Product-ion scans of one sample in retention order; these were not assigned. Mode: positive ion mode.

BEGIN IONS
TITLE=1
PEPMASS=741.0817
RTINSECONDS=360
102.0631 40
111.0674 5
117.0868 7
124.0744 42
131.0660 11
133.0793 100
134.0838 9
144.0705 20
146.0866 27
155.0919 16
159.0930 4
166.0800 13
168.0965 16
175.0858 5
177.1040 70
178.1063 4
180.0937 24
188.0950 8
199.1137 10
210.1056 5
221.1280 11
232.1207 7
265.1504 6
276.1462 5
283.1638 4
293.1681 5
324.0987 4
327.1858 4
END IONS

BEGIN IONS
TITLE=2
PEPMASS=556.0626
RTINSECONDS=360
102.0632 56
111.0678 9
113.0509 6
117.0851 9
124.0745 42
130.0641 4
131.0600 8
133.0798 100
134.0826 12
144.0720 10
146.0877 28
147.0910 5
155.0923 18
159.0899 4
166.0800 6
168.0986 7
174.0669 5
175.0881 9
177.1040 58
178.1059 6
180.0936 13
199.1192 6
218.0781 5
221.1271 9
222.1346 4
263.0929 5
302.1736 5
393.2093 5
END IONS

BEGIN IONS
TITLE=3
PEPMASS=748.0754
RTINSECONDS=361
102.0630 57
111.0699 10
124.0751 24
133.0798 92
134.0833 13
144.0698 44
146.0862 29
155.0916 18
166.0817 22
168.0977 16
175.0853 9
177.1033 100
180.0944 28
188.0935 20
190.1114 11
199.1171 17
210.1033 9
221.1294 24
222.1325 10
265.1525 10
329.1371 23
330.1322 11
343.1501 10
621.2988 29
622.2933 15
701.3734 11
745.3860 14
746.3691 41
END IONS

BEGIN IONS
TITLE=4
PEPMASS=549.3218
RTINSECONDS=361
299.1632 66
300.1718 100
301.1735 26
424.2411 14
425.2478 21
426.2533 8
549.3217 36
END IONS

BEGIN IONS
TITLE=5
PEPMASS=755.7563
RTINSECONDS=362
102.0630 54
111.0663 8
113.0539 10
115.0683 7
124.0751 47
133.0802 100
134.0831 8
144.0705 27
146.0862 31
155.0922 36
159.0938 8
166.0809 16
168.0969 17
175.0863 15
177.1037 67
178.1077 8
179.1148 6
180.0937 34
181.0967 8
188.0914 11
190.1104 8
199.1181 8
219.1114 7
221.1284 20
232.1194 8
265.1473 10
309.1668 6
508.2265 7
END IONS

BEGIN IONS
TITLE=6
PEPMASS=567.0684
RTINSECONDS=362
102.0635 52
111.0664 4
113.0533 4
117.0846 4
124.0754 40
126.0859 4
131.0634 7
133.0797 100
133.1090 5
134.0838 5
144.0706 8
146.0861 23
152.0480 6
155.0919 16
159.0918 5
166.0819 6
168.0955 5
175.0718 5
175.0892 9
177.1041 47
178.1100 7
180.0942 14
221.1265 10
300.1675 5
424.2464 4
525.2653 4
565.3459 5
END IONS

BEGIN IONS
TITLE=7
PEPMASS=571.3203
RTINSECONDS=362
102.0623 50
111.0695 6
113.0541 6
124.0742 33
126.0839 9
133.0790 100
134.0832 8
144.0702 26
146.0875 26
155.0890 12
159.0945 8
166.0811 12
168.0988 15
175.0870 7
177.1027 57
178.1068 7
180.0924 10
182.0529 6
188.0948 8
199.1172 8
221.1276 19
300.1700 16
349.1714 7
435.1988 6
437.2187 13
479.2225 7
481.2407 9
569.2776 8
END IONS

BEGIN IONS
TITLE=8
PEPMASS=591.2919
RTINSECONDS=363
102.0633 16
124.0749 15
133.0798 36
144.0692 6
146.0865 12
155.0907 6
177.1034 21
297.1087 6
299.1250 39
300.1279 9
464.1971 15
465.2007 9
466.2123 100
467.2173 37
468.2187 8
591.2912 25
END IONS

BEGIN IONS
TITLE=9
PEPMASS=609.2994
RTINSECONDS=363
124.0702 8
133.0792 7
144.0695 5
164.0613 6
166.0799 5
177.1028 5
180.0932 100
181.0947 11
182.0710 7
287.1240 7
303.1563 36
304.1575 6
484.2208 11
END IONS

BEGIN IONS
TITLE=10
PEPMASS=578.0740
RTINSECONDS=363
102.0630 53
111.0683 13
113.0545 5
117.0872 8
124.0744 38
131.0654 11
133.0795 100
134.0815 8
144.0727 12
146.0862 28
155.0907 16
166.0821 11
168.0979 9
177.1029 43
177.1451 6
178.1045 6
180.0923 12
221.1282 15
255.1360 8
316.1031 7
329.1682 6
422.2249 22
423.2303 11
436.1573 30
437.1588 9
454.1713 12
455.2478 6
561.2391 8
END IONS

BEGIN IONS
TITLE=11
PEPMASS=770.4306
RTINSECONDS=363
87.0421 9
102.0634 45
111.0669 8
113.0537 13
117.0839 13
124.0752 57
126.0866 8
131.0655 11
133.0795 100
134.0833 13
137.0589 17
144.0717 23
146.0873 26
147.0865 13
155.0922 35
166.0796 23
168.0974 30
175.0889 12
177.1032 63
180.0968 33
181.0430 8
188.0951 10
199.1159 14
221.1264 21
265.1489 9
303.1516 9
321.2054 9
466.1995 8
END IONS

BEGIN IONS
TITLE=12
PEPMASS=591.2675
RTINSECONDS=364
102.0584 7
124.0696 7
133.0744 18
146.0812 4
177.0961 8
299.1127 46
300.1155 7
406.1774 5
464.1781 9
465.1837 5
466.1939 100
467.1967 33
468.1992 8
591.2673 24
END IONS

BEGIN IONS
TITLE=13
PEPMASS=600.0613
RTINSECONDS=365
102.0591 54
111.0629 6
115.0654 5
117.0791 5
124.0695 42
131.0569 6
133.0744 100
134.0771 7
144.0636 9
146.0801 20
155.0850 17
159.0881 4
166.0743 7
168.0907 9
175.0797 7
177.0963 53
178.0995 5
180.0859 6
188.0849 4
221.1169 10
END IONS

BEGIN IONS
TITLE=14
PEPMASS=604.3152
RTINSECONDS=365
102.0589 43
111.0619 5
113.0491 5
117.0817 7
124.0702 30
131.0572 6
133.0741 100
134.0775 8
137.0492 6
144.0630 26
146.0811 29
155.0853 17
166.0751 19
168.0915 15
175.0796 11
177.0964 63
178.0976 10
180.0853 12
188.0858 5
190.1024 8
221.1181 13
331.1427 5
349.1541 5
393.1696 5
437.1966 6
481.2176 7
525.2430 6
569.2703 6
END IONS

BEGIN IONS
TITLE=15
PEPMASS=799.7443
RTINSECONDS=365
102.0596 25
111.0636 5
117.0802 6
124.0690 18
133.0736 63
134.0765 5
144.0653 10
146.0807 21
155.0858 19
166.0724 10
168.0878 47
169.0885 8
175.0816 4
177.0959 42
180.0866 7
188.0857 7
199.1066 10
210.0995 4
221.1186 12
232.1039 6
274.1193 26
275.1483 13
276.1516 6
293.1607 100
294.1629 24
399.1954 84
400.1976 23
END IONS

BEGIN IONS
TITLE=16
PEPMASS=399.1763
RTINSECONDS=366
107.0357 32
108.0670 26
150.0715 20
166.0641 5
168.0803 100
169.0828 11
214.0944 4
233.1339 5
274.1073 14
275.1387 12
293.1467 12
END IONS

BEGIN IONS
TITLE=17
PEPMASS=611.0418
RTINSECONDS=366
102.0545 12
124.0642 10
133.0681 23
146.0746 6
155.0789 5
177.0882 13
180.0786 100
181.0811 8
305.1458 5
END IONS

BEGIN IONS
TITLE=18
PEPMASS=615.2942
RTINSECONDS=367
102.0548 6
124.0649 6
133.0688 16
146.0745 4
177.0885 9
180.0783 100
181.0810 15
305.1451 5
END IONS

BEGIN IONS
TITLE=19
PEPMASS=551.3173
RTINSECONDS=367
299.1527 7
300.1598 15
301.1684 71
302.1711 14
426.2435 100
427.2460 30
428.2472 5
551.3176 58
END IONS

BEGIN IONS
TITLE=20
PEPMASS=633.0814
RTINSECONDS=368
102.0598 46
117.0825 6
124.0711 37
131.0587 6
133.0759 100
134.0790 6
144.0651 13
146.0822 24
155.0870 17
166.0766 8
168.0926 7
175.0824 6
177.0979 55
178.1019 6
180.0862 4
199.1075 4
221.1211 11
END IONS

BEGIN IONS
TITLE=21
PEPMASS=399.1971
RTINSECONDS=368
107.0406 33
108.0437 4
108.0723 26
150.0800 18
166.0720 7
168.0889 100
169.0916 7
233.1473 7
274.1199 13
275.1534 8
293.1633 15
END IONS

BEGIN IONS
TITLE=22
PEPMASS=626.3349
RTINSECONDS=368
102.0599 42
113.0497 9
117.0816 7
124.0708 50
131.0550 8
133.0758 100
134.0791 7
144.0652 26
146.0830 30
155.0859 13
166.0760 23
168.0916 17
175.0823 9
177.0984 55
178.1008 8
180.0862 16
188.0866 7
190.1081 13
221.1198 15
305.1293 6
377.1416 21
393.1766 9
437.1994 9
466.2020 10
481.2138 9
502.2161 29
503.2194 8
569.2754 12
END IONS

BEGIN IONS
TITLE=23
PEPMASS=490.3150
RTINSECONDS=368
121.0557 6
147.1042 5
161.0834 7
161.1197 21
165.0780 6
178.1085 6
255.1909 19
273.2000 52
274.2027 12
383.2643 31
384.2680 8
412.2896 33
413.2906 12
430.2992 100
431.3021 28
432.3049 5
472.3062 16
473.3088 6
490.3150 40
END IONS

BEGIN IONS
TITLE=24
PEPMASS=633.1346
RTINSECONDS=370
102.0676 44
111.0720 6
113.0592 5
117.0904 8
124.0810 29
131.0690 5
133.0855 100
134.0902 5
144.0770 10
146.0933 34
155.0984 17
159.1031 4
166.0856 6
168.1034 7
175.0945 7
177.1114 49
178.1142 6
180.0996 11
199.1259 5
221.1367 10
303.1684 6
END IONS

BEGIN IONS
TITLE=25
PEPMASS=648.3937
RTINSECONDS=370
102.0682 51
113.0594 4
117.0911 5
124.0802 41
131.0682 6
133.0860 100
134.0878 6
144.0771 18
146.0936 24
155.0981 17
159.1021 4
166.0893 17
168.1064 10
175.0948 7
177.1116 56
178.1142 4
180.1004 4
188.1028 7
199.1261 7
221.1373 15
393.2072 5
437.2372 4
481.2556 5
END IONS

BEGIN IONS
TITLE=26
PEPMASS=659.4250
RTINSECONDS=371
102.0714 45
117.0952 8
124.0851 44
131.0741 6
133.0904 100
134.0941 8
144.0809 16
146.0988 30
155.1037 17
166.0946 16
168.1122 13
175.1008 6
177.1178 49
178.1221 5
188.1104 6
190.1270 9
199.1321 5
221.1447 17
309.1972 4
349.1931 5
393.2235 5
481.2766 4
END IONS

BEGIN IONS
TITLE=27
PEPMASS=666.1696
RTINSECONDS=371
102.0715 52
111.0768 5
113.0639 6
117.0950 7
124.0852 43
131.0739 7
133.0906 100
134.0943 7
144.0815 7
146.0988 25
155.1039 17
166.0956 6
168.1119 8
175.1022 6
177.1179 52
178.1212 6
199.1314 5
221.1458 11
END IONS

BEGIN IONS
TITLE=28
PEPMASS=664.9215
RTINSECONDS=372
102.0717 50
111.0766 5
117.0950 7
124.0847 44
131.0743 6
133.0905 100
134.0938 8
144.0817 8
146.0984 27
155.1040 24
166.0943 5
168.1120 9
175.1011 8
177.1182 60
178.1214 5
199.1323 5
221.1451 12
END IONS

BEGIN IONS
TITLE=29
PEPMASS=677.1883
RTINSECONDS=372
102.0724 39
113.0649 5
117.0962 6
124.0859 35
131.0746 5
133.0918 100
134.0954 6
144.0824 10
146.0999 23
155.1053 22
166.0967 8
168.1134 8
175.1022 6
177.1192 53
178.1215 5
199.1334 5
221.1468 11
END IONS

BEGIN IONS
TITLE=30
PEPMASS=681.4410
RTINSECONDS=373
102.0720 40
113.0636 5
117.0964 5
124.0861 42
131.0748 6
133.0916 100
134.0948 7
144.0824 23
146.0997 24
155.1049 17
159.1078 4
166.0968 16
168.1131 9
175.1007 9
177.1192 58
178.1233 7
188.1105 8
190.1273 6
199.1337 8
221.1472 19
265.1763 4
266.1114 6
349.1924 5
393.2257 5
481.2838 5
END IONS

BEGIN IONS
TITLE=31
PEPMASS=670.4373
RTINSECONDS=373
102.0724 34
113.0654 4
117.0979 6
124.0853 35
131.0756 12
133.0912 100
134.0942 7
144.0822 28
146.0997 31
155.1052 18
159.1069 5
166.0971 13
168.1125 15
175.1027 8
177.1193 63
178.1214 8
180.1100 9
188.1084 12
190.1282 6
199.1355 8
210.1267 5
219.1275 5
221.1467 12
265.1752 6
375.2188 5
437.2526 6
525.3074 6
613.3704 6
END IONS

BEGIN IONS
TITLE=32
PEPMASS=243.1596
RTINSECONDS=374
95.0904 8
100.1147 8
107.0926 8
110.0773 7
120.0822 9
122.0945 7
130.0775 7
135.0482 10
135.0867 14
137.1073 7
139.0432 17
143.1710 10
152.0512 15
153.0615 23
153.1773 7
155.0973 8
163.0811 17
166.0733 7
173.1691 7
174.1094 7
181.0198 6
181.0929 100
181.1353 7
181.9456 8
182.0962 11
186.2265 7
194.0985 9
228.0776 7
END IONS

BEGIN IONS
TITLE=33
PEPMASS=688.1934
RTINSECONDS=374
102.0715 54
111.0767 6
113.0637 5
117.0948 6
124.0851 48
131.0744 8
133.0909 100
134.0928 8
144.0811 5
146.0986 26
155.1044 21
166.0946 4
168.1125 12
175.1022 8
177.1181 58
178.1219 5
199.1312 8
221.1461 10
END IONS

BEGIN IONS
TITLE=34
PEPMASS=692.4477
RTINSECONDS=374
102.0713 48
113.0633 5
124.0846 39
131.0739 6
133.0909 100
134.0938 7
144.0816 21
146.0989 29
155.1038 14
166.0953 17
168.1127 11
175.1029 7
177.1177 59
188.1089 7
190.1259 4
199.1313 6
221.1452 17
393.2259 5
437.2501 4
481.2835 4
END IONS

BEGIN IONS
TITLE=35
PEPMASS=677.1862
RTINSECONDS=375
89.0641 5
102.0718 36
115.0782 4
117.0949 7
124.0844 38
131.0731 4
133.0899 100
144.0826 5
146.0989 19
155.1041 19
159.1074 4
166.0981 4
168.1099 8
177.1177 40
178.1228 6
180.1081 6
199.1332 6
221.1477 9
257.1356 5
END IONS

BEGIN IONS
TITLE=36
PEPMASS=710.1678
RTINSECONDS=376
102.0663 41
117.0890 7
124.0785 40
131.0676 5
133.0836 100
134.0864 6
144.0745 6
146.0910 24
155.0957 18
166.0861 4
168.1034 7
175.0920 7
177.1084 50
178.1117 5
199.1207 7
221.1341 10
END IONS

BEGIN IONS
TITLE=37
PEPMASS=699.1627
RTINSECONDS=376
102.0659 47
111.0712 5
113.0574 5
117.0900 8
124.0784 53
131.0682 8
133.0833 100
134.0874 10
144.0744 9
146.0907 41
155.0965 24
159.0985 5
166.0881 4
168.1021 7
175.0914 7
177.1083 59
178.1120 6
180.0969 4
188.0991 5
190.1149 4
199.1236 5
221.1333 11
265.1587 4
END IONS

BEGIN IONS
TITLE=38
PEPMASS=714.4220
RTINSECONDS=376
102.0659 50
113.0570 6
117.0889 6
124.0784 42
131.0678 6
133.0835 100
134.0866 9
144.0736 25
146.0913 34
155.0956 20
166.0860 12
168.1032 11
175.0930 9
177.1082 63
178.1124 7
188.0979 10
190.1172 7
199.1202 9
210.1124 4
221.1333 20
265.1589 4
393.2050 4
437.2280 6
481.2499 7
END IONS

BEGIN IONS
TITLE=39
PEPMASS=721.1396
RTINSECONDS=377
102.0607 45
117.0834 5
124.0728 45
131.0606 7
133.0771 100
134.0801 6
144.0665 5
146.0841 28
155.0884 22
159.0909 5
168.0953 11
175.0843 6
177.0999 53
178.1033 5
199.1121 7
221.1231 12
END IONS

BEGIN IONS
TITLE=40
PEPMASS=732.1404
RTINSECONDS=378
102.0609 47
113.0527 4
117.0831 7
124.0726 39
131.0609 5
133.0771 100
134.0806 6
144.0664 5
146.0838 30
155.0879 21
168.0947 8
175.0844 7
177.0999 54
178.1025 4
199.1108 5
221.1232 10
END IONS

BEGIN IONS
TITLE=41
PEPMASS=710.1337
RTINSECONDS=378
102.0610 57
113.0537 6
117.0826 7
124.0722 51
131.0605 8
133.0769 100
134.0805 8
144.0675 6
146.0834 24
155.0869 26
166.0758 7
168.0930 13
175.0840 6
177.0990 50
178.1003 6
180.0900 28
181.0909 5
199.1106 8
212.0546 4
221.1240 13
279.1154 5
404.1926 7
405.1917 5
END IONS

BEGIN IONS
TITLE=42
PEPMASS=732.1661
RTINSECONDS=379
102.0635 42
111.0677 5
113.0552 7
115.0708 4
117.0866 10
124.0754 49
131.0648 7
133.0804 100
134.0841 9
144.0694 6
146.0873 31
155.0919 25
168.0986 8
175.0879 7
177.1048 48
178.1091 5
199.1164 5
221.1296 15
END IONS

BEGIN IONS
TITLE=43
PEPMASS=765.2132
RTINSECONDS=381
102.0679 47
113.0599 5
117.0910 7
124.0806 38
131.0695 7
133.0859 100
134.0893 6
146.0933 26
155.0986 20
168.1064 9
175.0951 7
177.1118 51
178.1148 4
199.1237 6
221.1377 12
END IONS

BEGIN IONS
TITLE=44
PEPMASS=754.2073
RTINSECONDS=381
102.0675 48
111.0733 5
113.0601 5
117.0913 7
124.0805 34
131.0699 7
133.0855 100
134.0883 8
146.0932 34
155.0985 21
168.1055 12
175.0956 6
177.1112 53
178.1151 4
190.1202 4
199.1253 7
221.1369 11
265.1633 5
END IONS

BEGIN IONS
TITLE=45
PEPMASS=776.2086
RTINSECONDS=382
102.0659 40
111.0710 5
113.0575 8
117.0888 6
124.0783 42
131.0674 8
133.0839 100
134.0866 8
146.0912 32
155.0962 18
159.0977 4
168.1032 12
175.0926 10
177.1090 48
178.1122 4
199.1223 6
219.1175 4
221.1339 10
END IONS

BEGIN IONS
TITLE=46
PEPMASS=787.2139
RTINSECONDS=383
102.0662 43
117.0890 8
124.0786 40
131.0679 7
133.0838 100
134.0867 6
146.0909 33
155.0963 22
159.0986 6
168.1034 9
175.0928 7
177.1093 56
178.1122 4
199.1209 6
221.1336 13
END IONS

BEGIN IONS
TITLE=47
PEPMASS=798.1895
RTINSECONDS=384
102.0620 47
111.0674 5
113.0527 4
117.0844 8
124.0735 50
131.0627 9
133.0784 100
134.0811 8
146.0849 36
155.0898 21
168.0971 14
175.0866 8
177.1017 62
178.1043 5
190.1088 5
199.1141 9
221.1248 14
265.1486 4
END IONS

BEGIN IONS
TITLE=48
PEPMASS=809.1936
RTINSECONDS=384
102.0619 45
111.0661 4
113.0535 6
117.0839 9
124.0736 44
131.0621 7
133.0783 100
134.0818 6
146.0853 31
155.0898 22
168.0970 12
175.0850 8
177.1018 59
178.1042 5
190.1081 5
199.1137 8
221.1257 14
265.1480 4
END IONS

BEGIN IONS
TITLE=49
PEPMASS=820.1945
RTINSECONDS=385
102.0615 41
113.0526 7
117.0840 7
124.0727 43
131.0613 8
133.0776 100
134.0802 8
146.0841 29
155.0887 23
159.0919 5
168.0958 9
175.0844 9
177.1007 56
178.1031 5
190.1066 4
199.1117 7
221.1232 15
END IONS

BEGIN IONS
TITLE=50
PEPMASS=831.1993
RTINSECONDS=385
102.0614 38
113.0522 4
115.0679 4
117.0838 6
124.0726 44
131.0616 7
133.0776 100
134.0809 6
146.0840 34
155.0891 23
159.0904 5
168.0959 11
175.0847 11
177.1007 61
178.1037 6
190.1077 6
199.1118 10
221.1236 14
265.1466 5
END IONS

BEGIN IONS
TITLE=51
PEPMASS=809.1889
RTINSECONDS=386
102.0608 57
113.0529 6
115.0666 4
117.0828 13
124.0726 41
131.0606 9
133.0772 100
134.0799 7
144.0654 4
146.0837 40
155.0877 27
159.0892 5
166.0794 4
168.0951 16
175.0847 15
177.1005 67
178.1020 4
190.1091 6
199.1110 8
219.1077 4
221.1233 13
243.1384 4
END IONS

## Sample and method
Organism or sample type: Homo sapiens
Acquired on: maXis
Study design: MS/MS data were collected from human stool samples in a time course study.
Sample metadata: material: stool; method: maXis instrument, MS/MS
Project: Human Stool Study from Human Stool
